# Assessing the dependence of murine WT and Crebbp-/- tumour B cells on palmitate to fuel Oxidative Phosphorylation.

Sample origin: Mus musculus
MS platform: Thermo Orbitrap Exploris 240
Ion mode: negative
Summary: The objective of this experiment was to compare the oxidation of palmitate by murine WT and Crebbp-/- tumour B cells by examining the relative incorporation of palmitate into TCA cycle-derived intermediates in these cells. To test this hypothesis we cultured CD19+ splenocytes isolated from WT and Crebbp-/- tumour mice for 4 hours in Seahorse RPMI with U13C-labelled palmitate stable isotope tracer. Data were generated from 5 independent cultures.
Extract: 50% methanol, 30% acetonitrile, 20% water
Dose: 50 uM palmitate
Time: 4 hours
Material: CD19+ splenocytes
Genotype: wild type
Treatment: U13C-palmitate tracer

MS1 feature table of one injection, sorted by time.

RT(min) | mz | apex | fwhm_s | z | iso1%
8.29 | 209.030 | 2.2e5 | 90 | - | -
8.29 | 267.072 | 1.4e5 | 9 | - | -
8.29 | 192.911 | 8.2e4 | 8 | - | -
8.30 | 172.958 | 4.2e5 | 7 | - | -
8.30 | 206.047 | 1.4e5 | 7 | - | -
8.30 | 351.094 | 8.3e4 | 6 | - | -
8.30 | 377.142 | 7.3e4 | 7 | - | -
8.30 | 329.112 | 7.1e4 | 9 | - | -
8.30 | 250.037 | 5.6e4 | 7 | - | -
8.30 | 258.921 | 4.0e4 | 8 | - | -
8.32 | 136.044 | 4.4e5 | 4 | - | -
8.32 | 349.120 | 1.3e5 | 7 | - | -
8.32 | 304.075 | 7.1e4 | 7 | - | -
8.32 | 306.081 | 4.1e4 | 8 | - | -
8.32 | 173.957 | 3.7e4 | 7 | - | -
8.33 | 301.065 | 9.8e4 | 7 | - | -
8.33 | 303.072 | 8.4e4 | 7 | - | -
8.33 | 305.079 | 5.2e4 | 8 | - | -
8.33 | 302.069 | 4.7e4 | 6 | - | -
8.33 | 180.952 | 4.5e4 | 6 | - | -
8.33 | 489.143 | 4.4e4 | 11 | - | -
8.33 | 122.985 | 4.1e4 | 7 | - | -
8.33 | 168.043 | 3.5e4 | 6 | - | -
8.35 | 182.059 | 5.6e5 | 9 | 1 | 5
8.35 | 78.959 | 2.0e5 | 19 | - | -
8.35 | 280.036 | 6.0e4 | 6 | - | -
8.35 | 427.125 | 4.0e4 | 4 | - | -
8.35 | 340.088 | 3.7e4 | 6 | - | -
8.35 | 166.066 | 3.6e4 | 143 | - | -
8.36 | 337.078 | 1.6e5 | 6 | 1 | 26
8.36 | 339.085 | 5.8e4 | 6 | - | -
8.36 | 189.040 | 5.6e4 | 49 | - | -
8.36 | 160.062 | 4.5e4 | 18 | - | -
8.38 | 526.184 | 6.0e4 | 9 | 1 | 43
8.39 | 315.096 | 2.6e5 | 8 | 1 | 33
8.39 | 317.103 | 1.2e5 | 8 | - | -
8.39 | 450.140 | 6.1e4 | 8 | - | -
8.39 | 451.144 | 5.9e4 | 6 | - | -
8.39 | 156.030 | 4.7e4 | 16 | - | -
8.39 | 472.122 | 4.2e4 | 8 | - | -
